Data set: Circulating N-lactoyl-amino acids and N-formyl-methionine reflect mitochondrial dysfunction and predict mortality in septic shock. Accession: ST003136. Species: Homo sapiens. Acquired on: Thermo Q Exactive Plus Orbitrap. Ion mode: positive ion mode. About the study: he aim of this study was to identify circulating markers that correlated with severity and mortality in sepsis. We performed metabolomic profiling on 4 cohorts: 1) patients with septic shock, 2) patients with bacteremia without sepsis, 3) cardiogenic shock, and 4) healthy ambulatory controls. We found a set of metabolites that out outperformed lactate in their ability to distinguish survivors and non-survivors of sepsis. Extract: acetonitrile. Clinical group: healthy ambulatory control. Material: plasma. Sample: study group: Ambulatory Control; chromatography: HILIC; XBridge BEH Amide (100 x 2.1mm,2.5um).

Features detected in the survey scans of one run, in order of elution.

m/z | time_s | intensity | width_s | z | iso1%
148.039 | 128 | 4.8e4 | 35 | - | -
174.112 | 128 | 4.7e4 | 29 | - | -
212.128 | 128 | 4.3e4 | 10 | - | -
598.315 | 128 | 4.1e4 | 8 | - | -
126.066 | 128 | 3.4e4 | 22 | - | -
124.897 | 128 | 3.3e4 | 8 | - | -
226.107 | 128 | 3.2e4 | 17 | - | -
511.393 | 128 | 3.2e4 | 20 | - | -
86.096 | 129 | 2.5e5 | 13 | - | -
330.263 | 129 | 2.3e5 | 24 | - | -
520.372 | 129 | 1.8e5 | 16 | - | -
522.396 | 129 | 1.6e5 | 29 | - | -
524.412 | 129 | 1.2e5 | 28 | 1 | 26
92.037 | 129 | 1.0e5 | 30 | - | -
496.399 | 129 | 1.0e5 | 17 | - | -
497.373 | 129 | 9.5e4 | 10 | - | -
496.708 | 129 | 7.6e4 | 14 | - | -
564.358 | 129 | 3.8e4 | 19 | - | -
100.076 | 131 | 6.2e5 | 14 | - | -
550.386 | 131 | 2.5e5 | 13 | - | -
123.047 | 131 | 2.4e5 | 11 | - | -
104.071 | 131 | 2.3e5 | 11 | - | -
366.263 | 131 | 1.8e5 | 24 | - | -
163.086 | 131 | 1.1e5 | 11 | - | -
105.037 | 131 | 8.7e4 | 11 | - | -
213.148 | 131 | 4.6e4 | 21 | - | -
213.160 | 131 | 3.6e4 | 18 | - | -
344.279 | 132 | 8.5e5 | 26 | - | -
356.279 | 132 | 3.8e5 | 26 | - | -
549.375 | 132 | 9.0e4 | 16 | - | -
150.055 | 132 | 8.2e4 | 10 | - | -
522.302 | 132 | 6.3e4 | 19 | - | -
524.318 | 132 | 5.2e4 | 17 | - | -
71.072 | 132 | 4.9e4 | 26 | - | -
167.073 | 132 | 4.5e4 | 11 | - | -
166.026 | 132 | 4.2e4 | 12 | - | -
71.073 | 132 | 3.7e4 | 13 | - | -
707.448 | 132 | 3.3e4 | 10 | - | -
520.403 | 133 | 7.5e4 | 29 | - | -
141.066 | 133 | 5.6e4 | 17 | - | -
504.343 | 133 | 5.0e4 | 21 | - | -
124.996 | 133 | 3.1e4 | 12 | - | -
570.355 | 134 | 5.2e5 | 28 | 1 | 35
72.081 | 134 | 2.5e5 | 6 | - | -
484.330 | 134 | 1.2e5 | 24 | - | -
438.297 | 134 | 8.7e4 | 30 | - | -
536.371 | 134 | 8.1e4 | 24 | - | -
341.251 | 134 | 7.1e4 | 18 | - | -
243.134 | 134 | 4.6e4 | 30 | - | -
464.312 | 134 | 4.5e4 | 26 | - | -
166.062 | 134 | 3.9e4 | 25 | - | -
126.055 | 134 | 3.3e4 | 20 | - | -
496.310 | 135 | 7.3e5 | 20 | - | -
496.302 | 135 | 6.6e5 | 23 | 1 | 21
511.358 | 135 | 4.7e5 | 28 | - | -
116.071 | 135 | 4.0e5 | 12 | - | -
520.299 | 135 | 3.2e5 | 25 | - | -
548.370 | 135 | 2.5e5 | 26 | - | -
496.389 | 135 | 2.0e5 | 17 | - | -
602.392 | 135 | 1.1e5 | 10 | - | -
583.426 | 135 | 1.0e5 | 14 | - | -
128.070 | 135 | 8.8e4 | 24 | - | -
414.321 | 135 | 6.8e4 | 22 | - | -
331.267 | 135 | 6.1e4 | 23 | - | -
130.586 | 135 | 5.3e4 | 28 | - | -
392.287 | 135 | 4.6e4 | 20 | - | -
131.090 | 135 | 4.3e4 | 23 | - | -
167.056 | 135 | 3.2e4 | 8 | - | -
844.652 | 135 | 3.1e4 | 13 | - | -
80.049 | 137 | 4.7e5 | 11 | - | -
130.159 | 137 | 2.3e5 | 17 | - | -
520.392 | 137 | 1.1e5 | 25 | - | -
998.628 | 137 | 5.5e4 | 20 | 1 | 68
568.409 | 137 | 4.9e4 | 12 | - | -
604.408 | 137 | 3.9e4 | 8 | - | -
209.117 | 137 | 3.3e4 | 12 | - | -
172.152 | 137 | 3.1e4 | 50 | - | -
580.409 | 138 | 4.0e5 | 14 | 1 | 32
561.315 | 138 | 4.0e4 | 12 | - | -
104.108 | 138 | 3.4e4 | 17 | - | -
346.009 | 138 | 3.3e4 | 18 | - | -
164.074 | 139 | 1.9e5 | 14 | - | -
528.309 | 139 | 1.9e5 | 28 | 1 | 50
478.327 | 139 | 1.6e5 | 8 | - | -
521.302 | 139 | 9.4e4 | 19 | - | -
492.308 | 139 | 7.1e4 | 28 | - | -
412.305 | 139 | 6.3e4 | 26 | - | -
466.292 | 139 | 5.9e4 | 22 | - | -
974.627 | 139 | 5.8e4 | 12 | - | -
977.653 | 139 | 5.8e4 | 19 | 1 | 64
442.352 | 139 | 5.6e4 | 24 | - | -
327.008 | 139 | 5.5e4 | 41 | - | -
123.091 | 139 | 5.0e4 | 22 | - | -
124.334 | 139 | 4.2e4 | 26 | - | -
84.284 | 139 | 3.9e4 | 12 | - | -
389.309 | 139 | 3.7e4 | 21 | - | -
328.248 | 140 | 7.1e5 | 30 | 1 | 24
116.071 | 140 | 6.7e5 | 11 | 1 | 8
503.295 | 140 | 5.1e5 | 24 | - | -
104.107 | 140 | 4.9e5 | 34 | 1 | 6
508.339 | 140 | 4.1e5 | 24 | 1 | 28
558.294 | 140 | 2.9e5 | 25 | 1 | 30
98.984 | 140 | 2.3e5 | 8 | - | -
509.379 | 140 | 1.7e5 | 25 | - | -
124.083 | 140 | 1.5e5 | 28 | - | -
989.655 | 140 | 9.6e4 | 22 | 1 | 82
177.066 | 140 | 8.6e4 | 24 | - | -
495.969 | 140 | 8.6e4 | 8 | - | -
532.337 | 140 | 8.3e4 | 12 | - | -
963.639 | 140 | 8.3e4 | 16 | 1 | 57
241.093 | 140 | 5.4e4 | 12 | - | -
110.184 | 140 | 4.6e4 | 5 | - | -
484.365 | 140 | 4.3e4 | 9 | - | -
214.089 | 140 | 4.2e4 | 70 | - | -
339.235 | 140 | 4.1e4 | 30 | - | -
339.133 | 140 | 3.9e4 | 10 | - | -
156.077 | 140 | 3.8e4 | 13 | - | -
194.085 | 140 | 3.8e4 | 11 | - | -
519.944 | 140 | 3.7e4 | 6 | - | -
136.039 | 141 | 1.3e5 | 12 | - | -
502.329 | 141 | 1.2e5 | 8 | - | -
552.377 | 141 | 1.0e5 | 10 | - | -
178.035 | 141 | 5.6e4 | 53 | - | -
251.127 | 141 | 5.6e4 | 24 | - | -
440.277 | 141 | 5.5e4 | 11 | - | -
217.107 | 141 | 3.9e4 | 23 | - | -
120.056 | 141 | 3.4e4 | 22 | - | -
147.055 | 141 | 3.4e4 | 12 | - | -
183.113 | 143 | 1.2e5 | 15 | - | -
997.622 | 143 | 8.6e4 | 10 | - | -
496.703 | 143 | 5.7e4 | 11 | - | -
218.150 | 144 | 1.4e5 | 11 | - | -
104.992 | 144 | 1.1e5 | 15 | - | -
154.050 | 144 | 7.5e4 | 15 | - | -
175.047 | 144 | 4.5e4 | 11 | - | -
187.126 | 144 | 3.3e4 | 36 | - | -
139.075 | 144 | 3.0e4 | 30 | - | -
176.139 | 144 | 3.0e4 | 14 | - | -
482.360 | 145 | 7.0e5 | 24 | 1 | 29
338.232 | 145 | 1.8e5 | 28 | - | -
279.170 | 145 | 1.0e5 | 11 | - | -
540.305 | 145 | 9.5e4 | 10 | - | -
574.317 | 145 | 8.8e4 | 28 | - | -
973.624 | 145 | 7.9e4 | 17 | - | -
328.186 | 145 | 7.7e4 | 14 | - | -
168.113 | 145 | 6.8e4 | 11 | - | -
131.049 | 145 | 6.0e4 | 23 | - | -
236.185 | 145 | 5.9e4 | 9 | - | -
526.359 | 145 | 5.4e4 | 10 | - | -
416.336 | 145 | 4.4e4 | 21 | - | -
276.199 | 145 | 4.3e4 | 21 | - | -
109.101 | 145 | 3.8e4 | 19 | - | -
479.334 | 145 | 3.6e4 | 12 | - | -
405.117 | 145 | 3.4e4 | 10 | - | -
768.587 | 145 | 3.1e4 | 6 | - | -
534.295 | 146 | 8.4e5 | 12 | 1 | 24
268.190 | 146 | 6.0e5 | 17 | 1 | 17
504.308 | 146 | 3.3e5 | 23 | 1 | 31
516.306 | 146 | 2.5e5 | 9 | 1 | 37
142.086 | 146 | 1.9e5 | 11 | - | -
129.066 | 146 | 1.3e5 | 10 | - | -
524.274 | 146 | 1.1e5 | 9 | 1 | 23
540.365 | 146 | 1.1e5 | 35 | 1 | 39
274.183 | 146 | 1.0e5 | 18 | 1 | 23
134.081 | 146 | 9.2e4 | 10 | - | -
148.097 | 146 | 7.5e4 | 8 | - | -
548.275 | 146 | 6.4e4 | 6 | - | -
151.061 | 146 | 6.2e4 | 11 | - | -
538.350 | 146 | 5.4e4 | 16 | - | -
336.216 | 146 | 5.2e4 | 24 | - | -
106.086 | 146 | 5.2e4 | 7 | - | -
157.097 | 146 | 4.3e4 | 15 | - | -
95.024 | 146 | 4.2e4 | 21 | - | -
243.134 | 146 | 3.7e4 | 5 | - | -
147.076 | 146 | 3.7e4 | 10 | - | -
235.173 | 146 | 3.6e4 | 10 | - | -
185.092 | 146 | 3.6e4 | 10 | - | -
137.046 | 146 | 3.3e4 | 6 | - | -
318.181 | 146 | 3.3e4 | 23 | - | -
124.076 | 146 | 3.0e4 | 11 | - | -
500.275 | 148 | 4.9e5 | 16 | 1 | 25
386.290 | 148 | 2.5e5 | 25 | 1 | 27
476.276 | 148 | 2.4e5 | 23 | 1 | 27
182.078 | 148 | 1.8e5 | 10 | - | -
260.058 | 148 | 1.6e5 | 10 | - | -
452.277 | 148 | 1.3e5 | 26 | - | -
388.305 | 148 | 1.2e5 | 25 | - | -
229.086 | 148 | 1.1e5 | 25 | - | -
109.032 | 148 | 1.0e5 | 6 | - | -
448.306 | 148 | 5.7e4 | 27 | - | -
168.065 | 148 | 3.4e4 | 10 | - | -
88.076 | 149 | 3.9e5 | 41 | - | -
72.081 | 149 | 1.8e5 | 54 | - | -
303.236 | 149 | 1.1e5 | 21 | - | -
506.264 | 149 | 1.0e5 | 10 | 1 | 25
384.274 | 149 | 9.6e4 | 31 | - | -
532.280 | 149 | 6.1e4 | 11 | - | -
522.257 | 149 | 5.4e4 | 15 | - | -
490.290 | 150 | 2.8e5 | 11 | 1 | 25
167.056 | 150 | 1.3e5 | 13 | - | -
